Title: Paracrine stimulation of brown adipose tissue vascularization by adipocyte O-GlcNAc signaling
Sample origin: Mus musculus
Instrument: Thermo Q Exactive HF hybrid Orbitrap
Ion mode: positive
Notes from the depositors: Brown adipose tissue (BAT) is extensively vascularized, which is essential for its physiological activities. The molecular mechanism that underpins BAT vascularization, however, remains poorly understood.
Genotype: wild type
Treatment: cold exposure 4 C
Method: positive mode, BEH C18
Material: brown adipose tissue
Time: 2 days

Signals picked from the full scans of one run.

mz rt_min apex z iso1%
425.2147 8.93 3.3e6 1 21
269.2112 8.93 2.8e6 1 20
291.1930 8.93 2.7e6 1 16
251.2007 8.93 1.0e6 - -
286.2377 8.93 7.0e5 - -
253.2164 8.93 6.0e5 - -
191.1797 8.93 5.9e5 - -
293.2083 8.93 5.3e5 1 18
492.3090 8.93 4.2e5 1 27
329.1593 8.93 4.1e5 - -
233.1901 8.93 3.7e5 - -
235.2058 8.93 3.4e5 - -
248.1986 8.94 1.4e6 1 15
209.1902 8.94 4.9e5 - -
227.2120 8.94 4.0e5 - -
270.3156 8.95 2.0e6 1 17
319.2242 8.95 8.0e5 - -
212.1647 8.95 6.6e5 - -
225.1851 8.96 7.0e5 - -
207.1746 8.96 4.1e5 - -
134.1177 8.97 2.4e6 - -
468.3089 8.97 7.0e5 - -
327.2318 8.98 1.3e6 1 20
367.2242 8.98 5.4e5 - -
236.1986 8.98 4.0e5 - -
214.2168 8.99 2.1e6 - -
388.3938 8.99 1.1e6 1 25
281.2475 8.99 8.1e5 1 22
321.2398 8.99 7.1e5 1 22
343.2243 9.00 5.0e6 1 24
542.3252 9.00 1.3e6 1 29
255.2319 9.00 1.2e6 - -
285.2212 9.00 5.4e5 - -
280.2246 9.00 4.7e5 - -
359.1893 9.00 4.3e5 - -
518.3249 9.00 1.3e6 - -
278.6392 9.00 4.1e5 2 26
290.6391 9.00 3.9e5 - -
241.2163 9.00 3.4e5 - -
276.2322 9.01 2.4e6 1 18
298.2141 9.01 8.6e5 - -
500.2778 9.02 3.0e6 1 30
299.1857 9.02 1.8e6 - -
133.0347 9.02 1.7e6 - -
325.1624 9.02 1.5e6 1 10
428.3735 9.02 1.0e6 1 28
134.9966 9.02 9.6e5 - -
320.2071 9.02 9.3e5 - -
149.0124 9.02 9.1e5 - -
269.6157 9.02 7.3e5 2 26
331.2118 9.02 6.7e5 - -
263.2370 9.02 6.0e5 1 19
317.1962 9.02 5.7e5 - -
156.1385 9.02 5.7e5 - -
343.3318 9.02 5.1e5 - -
336.2298 9.02 3.5e5 - -
150.1127 9.03 3.7e6 - -
212.1647 9.03 1.8e6 1 22
182.1542 9.03 1.7e6 1 10
250.1415 9.03 1.3e6 - -
226.1804 9.03 1.1e6 1 14
476.2776 9.03 9.4e5 1 27
350.2301 9.03 4.7e5 1 22
204.1362 9.03 3.9e5 - -
299.2580 9.03 3.8e5 - -
205.1439 9.03 3.5e5 - -
210.1491 9.03 3.4e5 - -
161.0123 9.04 2.3e6 - -
267.1931 9.04 2.1e6 1 15
125.9864 9.04 1.4e6 - -
227.2008 9.04 1.1e6 1 13
119.0191 9.04 9.8e5 - -
177.0072 9.04 6.1e5 - -
255.1931 9.04 5.7e5 - -
209.1902 9.04 5.2e5 - -
197.1515 9.04 4.5e5 - -
237.1850 9.04 3.6e5 - -
115.0368 9.05 4.6e5 - -
249.1853 9.07 3.4e5 - -
468.3088 9.08 4.6e6 1 22
308.2947 9.08 1.3e6 1 21
263.1319 9.08 1.2e6 - -
194.1155 9.08 1.2e6 - -
279.2319 9.08 9.9e5 - -
490.2911 9.08 9.4e5 - -
253.6314 9.08 7.4e5 - -
348.2872 9.08 7.4e5 1 22
225.1851 9.08 7.0e5 - -
207.1746 9.08 7.0e5 - -
516.3070 9.08 4.2e5 - -
281.1046 9.08 4.1e5 - -
281.1424 9.08 3.8e5 - -
324.2896 9.08 3.8e5 - -
279.1805 9.08 3.3e5 - -
494.3248 9.09 1.9e6 1 26
290.6392 9.09 1.7e6 2 32
564.3064 9.09 1.7e6 1 31
305.2475 9.09 1.6e6 1 20
104.1071 9.09 7.8e5 - -
353.2661 9.09 7.2e5 - -
298.6251 9.09 6.2e5 - -
214.2168 9.09 5.3e5 - -
345.2399 9.09 5.2e5 - -
266.6392 9.09 4.3e5 - -
298.1268 9.09 4.1e5 - -
299.6254 9.09 3.5e5 - -
228.2324 9.10 1.2e6 1 17
295.2271 9.10 3.6e5 - -
540.3071 9.11 2.0e6 1 27
278.6392 9.11 1.9e6 2 27
452.2776 9.11 1.6e6 1 21
286.6252 9.11 7.1e5 2 25
426.2618 9.11 5.4e5 - -
270.6505 9.11 4.8e5 2 34
286.1268 9.11 4.5e5 - -
287.6254 9.11 4.3e5 - -
269.6158 9.12 3.5e6 2 27
522.2600 9.12 1.6e6 1 31
277.6018 9.12 1.2e6 2 31
277.1034 9.12 7.7e5 - -
261.6270 9.12 6.8e5 2 36
313.2737 9.12 5.3e5 1 22
278.6020 9.12 5.0e5 - -
141.9588 9.13 4.7e6 - -
150.1127 9.13 4.0e6 1 8
101.0085 9.13 1.8e6 - -
297.2424 9.13 1.4e6 1 19
257.6158 9.13 1.2e6 2 26
319.2242 9.13 1.1e6 1 15
299.2580 9.13 7.3e5 1 21
524.2781 9.13 5.7e5 - -
498.2598 9.13 5.6e5 1 34
265.6019 9.13 3.9e5 - -
316.2846 9.14 5.4e5 - -
131.9616 9.15 1.7e6 - -
298.2141 9.15 3.9e5 - -
144.9810 9.15 3.6e5 - -
150.1127 9.16 3.9e6 1 8
106.0864 9.16 1.3e6 - -
239.2008 9.16 5.2e5 - -
173.0787 9.16 4.1e5 - -
205.1954 9.16 3.9e5 - -
235.2058 9.17 1.4e6 1 18
172.0946 9.17 1.1e6 - -
393.2612 9.17 5.7e5 - -
253.2164 9.17 4.2e5 - -
217.1953 9.17 3.5e5 - -
271.1581 9.18 1.5e6 - -
239.1320 9.18 1.1e6 - -
257.1425 9.18 9.9e5 - -
262.2142 9.18 8.0e5 1 15
296.1307 9.18 7.0e5 - -
285.1374 9.18 5.4e5 - -
287.2067 9.18 5.3e5 - -
287.1304 9.18 5.0e5 - -
330.1572 9.18 4.3e5 - -
328.1570 9.18 4.2e5 - -
286.1335 9.18 4.0e5 - -
169.1201 9.18 3.9e5 - -
298.1311 9.18 3.6e5 - -
240.1571 9.18 3.4e5 - -
283.2631 9.19 1.1e6 1 18
255.2319 9.19 9.7e5 1 18
275.6255 9.19 5.7e5 - -
323.2554 9.19 5.3e5 - -
140.0684 9.19 5.2e5 - -
285.2061 9.19 3.8e5 - -
295.2246 9.19 3.6e5 - -
516.3068 9.20 3.0e6 1 27
266.6392 9.20 2.6e6 2 24
274.6253 9.20 1.1e6 2 25
274.1269 9.20 6.7e5 - -
185.1151 9.20 6.1e5 - -
258.6504 9.20 4.0e5 - -
333.2399 9.20 3.3e5 - -
590.3223 9.21 2.5e6 - -
303.6469 9.21 2.5e6 2 33
311.6328 9.21 9.7e5 - -
293.2475 9.21 8.6e5 - -
295.6582 9.21 5.9e5 - -
312.6332 9.21 5.2e5 - -
163.9878 9.21 5.1e5 - -
217.1048 9.21 4.6e5 - -
253.1035 9.21 4.0e5 - -
288.2533 9.21 3.6e5 - -
293.2087 9.22 2.3e6 1 13
271.2268 9.22 1.9e6 1 19
245.6158 9.22 1.9e6 2 19
474.2595 9.22 1.2e6 - -
253.6019 9.22 7.0e5 - -
299.6329 9.22 6.7e5 - -
211.2059 9.22 5.9e5 - -
391.3418 9.22 4.6e5 1 27
207.1593 9.23 2.6e6 - -
291.6470 9.23 1.8e6 2 36
566.3222 9.23 1.3e6 1 30
299.1346 9.23 4.5e5 - -
300.6332 9.23 4.3e5 - -
287.1346 9.24 4.6e6 - -
548.2758 9.24 4.1e6 1 27
250.2142 9.24 3.4e6 1 17
184.0735 9.24 2.0e6 - -
274.6348 9.24 1.6e6 - -
290.6094 9.24 1.4e6 - -
130.0843 9.24 1.4e6 - -
290.1112 9.24 1.1e6 - -
130.0854 9.24 1.1e6 - -
272.6570 9.24 6.9e5 - -
1045.6277 9.24 6.8e5 - -
251.2006 9.24 6.8e5 - -
549.7787 9.24 6.3e5 - -
531.3249 9.24 5.9e5 - -
291.6097 9.24 5.6e5 - -
385.2740 9.24 5.3e5 - -
294.2427 9.24 5.1e5 - -
534.8036 9.24 3.7e5 - -
237.0795 9.24 3.4e5 - -
240.0997 9.24 3.4e5 - -
223.0639 9.24 3.3e5 - -
271.6582 9.25 4.9e6 2 33
288.6332 9.25 4.5e6 2 27
539.3142 9.25 2.7e6 2 58
1039.6740 9.25 2.3e6 1 49
109.1014 9.25 2.1e6 1 10
289.6311 9.25 1.9e6 2 23
547.3006 9.25 1.2e6 2 67
286.6355 9.25 6.2e5 - -
281.6434 9.25 4.8e5 - -
187.1332 9.25 4.0e5 - -
153.0912 9.25 4.0e5 - -
130.3341 9.25 3.9e5 - -
256.6132 9.25 3.3e5 - -
270.6236 9.25 3.5e6 2 27
524.2755 9.25 2.1e6 1 36
155.1068 9.25 1.4e6 - -
170.1178 9.25 1.3e6 - -
278.6096 9.25 1.2e6 2 24
130.0832 9.25 1.2e6 - -
186.1491 9.25 9.5e5 1 13
262.6348 9.25 8.6e5 - -
530.2909 9.25 7.4e5 2 84
125.0000 9.25 6.7e5 - -
361.2737 9.25 4.7e5 - -
521.2672 9.25 4.0e5 2 40
500.2755 9.26 4.5e6 1 27
352.2458 9.26 2.0e6 1 19
266.1113 9.26 1.9e6 - -
337.2736 9.26 1.5e6 - -
518.2906 9.26 1.0e6 2 48
278.1112 9.26 7.7e5 - -
119.5716 9.26 4.0e5 - -
200.1648 9.26 3.4e5 - -
658.3358 9.26 3.3e5 - -
240.2323 9.27 4.9e6 1 14
266.6097 9.27 2.6e6 2 25
250.6349 9.27 1.6e6 - -
267.6098 9.27 1.0e6 - -
262.2142 9.27 7.2e5 - -
172.0947 9.27 5.7e5 - -
276.2322 9.28 1.2e6 - -
135.0806 9.28 1.0e6 - -
119.0857 9.28 8.0e5 - -
311.6328 9.29 3.3e6 2 44
295.6582 9.29 2.3e6 - -
311.1346 9.29 2.2e6 - -
312.6332 9.29 1.9e6 - -
313.6311 9.29 9.3e5 - -
200.2012 9.29 5.0e5 - -
142.0832 9.29 4.9e5 - -
142.0850 9.29 3.5e5 - -
301.2331 9.29 3.3e5 - -
283.2631 9.30 1.0e6 1 20
410.2667 9.30 7.6e5 - -
285.2424 9.30 5.5e5 - -
291.6470 9.31 3.6e6 2 34
290.1112 9.31 3.6e6 - -
566.3221 9.31 3.6e6 1 31
274.6348 9.31 3.4e6 2 29
545.2674 9.31 3.3e6 2 72
482.3248 9.31 2.0e6 1 21
131.5715 9.31 1.8e6 - -
291.6097 9.31 1.8e6 2 27
299.6329 9.31 1.6e6 2 31
131.5731 9.31 1.3e6 - -
554.2901 9.31 1.2e6 2 58
485.2904 9.31 1.2e6 1 34
502.3152 9.31 1.1e6 - -
552.7557 9.31 9.9e5 - -
299.1347 9.31 8.2e5 - -
300.6333 9.31 7.9e5 - -
553.7552 9.31 7.8e5 - -
292.6076 9.31 7.1e5 - -
163.1120 9.31 6.8e5 - -
136.0833 9.31 6.0e5 - -
507.2726 9.31 5.5e5 - -
275.6335 9.31 4.7e5 - -
131.8224 9.31 4.7e5 - -
131.8239 9.31 3.5e5 - -
534.3017 9.32 8.5e5 - -
508.2833 9.32 4.9e5 - -
1045.6274 9.33 2.9e6 1 45
184.0734 9.33 1.2e6 - -
1027.5801 9.33 1.1e6 - -
549.7793 9.33 7.2e5 - -
550.7790 9.33 6.5e5 - -
570.3568 9.33 6.0e5 - -
262.6348 9.33 5.7e5 - -
302.9407 9.33 4.8e5 - -
512.4173 9.33 4.7e5 - -
539.3141 9.34 5.3e6 2 49
130.0832 9.34 4.4e6 - -
288.6333 9.34 4.3e6 2 27
287.1347 9.34 4.0e6 - -
524.2754 9.34 3.7e6 1 30
1021.6270 9.34 3.2e6 1 50
130.0848 9.34 3.2e6 - -
547.3005 9.34 2.6e6 2 61
270.6236 9.34 2.4e6 - -
530.2907 9.34 2.3e6 2 48
289.6312 9.34 2.1e6 2 33
188.1284 9.34 1.8e6 1 10
288.6523 9.34 1.6e6 2 27
531.3248 9.34 1.4e6 2 81
130.3341 9.34 1.1e6 - -
538.2779 9.34 9.1e5 2 89
130.3357 9.34 8.7e5 - -
537.7789 9.34 8.4e5 - -
173.1368 9.34 7.9e5 - -
280.6636 9.34 7.7e5 - -
125.0000 9.34 7.0e5 - -
98.9843 9.34 6.4e5 - -
125.5716 9.34 6.3e5 - -
272.6571 9.34 6.1e5 - -
558.2961 9.34 6.1e5 1 50
125.5731 9.34 5.0e5 - -
287.1295 9.34 5.0e5 - -
519.5332 9.34 4.8e5 - -
484.2830 9.34 3.6e5 - -
297.2425 9.35 3.9e6 1 25
271.6583 9.35 3.6e6 2 42
279.2320 9.35 1.7e6 1 20
319.2244 9.35 1.7e6 1 20
237.2215 9.35 1.6e6 1 18
314.2690 9.35 1.3e6 1 18
278.6096 9.35 1.2e6 2 28
546.8023 9.35 8.5e5 - -
219.2110 9.35 7.2e5 - -
1003.5801 9.35 5.5e5 - -
286.6355 9.35 5.1e5 - -
427.7651 9.35 4.3e5 - -
281.6435 9.35 3.3e5 - -
997.6265 9.35 4.0e6 1 55
518.2909 9.35 3.3e6 2 63
261.2213 9.35 1.2e6 - -
979.5793 9.35 1.2e6 - -
510.3019 9.35 1.1e6 2 40
525.7791 9.35 9.4e5 - -
756.9330 9.35 5.0e5 - -
468.3898 9.35 5.0e5 - -
255.2452 9.35 4.6e5 - -
955.5790 9.36 3.4e6 1 60
497.2670 9.36 2.7e6 2 40
119.5716 9.36 1.6e6 - -
119.5730 9.36 1.1e6 - -
337.2738 9.36 8.4e5 - -
509.2676 9.36 7.6e5 2 60
268.6076 9.36 7.1e5 - -
460.2829 9.36 6.5e5 - -
424.3635 9.36 4.4e5 - -
429.3188 9.36 4.3e5 - -
506.3252 9.36 4.0e5 - -
119.8225 9.36 3.8e5 - -
473.3458 9.36 3.6e5 - -
266.1113 9.37 3.2e6 - -
250.6350 9.37 2.5e6 2 25
267.6099 9.37 2.0e6 2 25
505.2534 9.37 1.1e6 - -
473.1980 9.37 6.8e5 - -
489.2783 9.37 6.2e5 - -
265.1476 9.37 6.2e5 - -
227.2008 9.37 6.2e5 - -
266.2479 9.37 5.5e5 1 30
516.3094 9.37 5.4e5 - -
265.6121 9.37 4.3e5 - -
251.6337 9.37 3.6e5 - -
303.2530 9.38 4.3e6 1 17
353.2686 9.38 2.3e6 1 22
285.2424 9.38 1.9e6 - -
370.2952 9.38 1.4e6 1 23
320.2795 9.38 1.2e6 - -
321.2426 9.38 1.1e6 - -
336.3261 9.38 9.4e5 - -
300.2298 9.39 4.5e6 1 18
546.3566 9.39 3.9e6 1 32
375.2506 9.39 3.1e6 1 22
352.2457 9.39 2.2e6 - -
242.2480 9.39 1.5e6 - -
175.9855 9.39 1.1e6 - -
149.0123 9.39 8.9e5 - -
492.3094 9.39 8.1e5 1 35
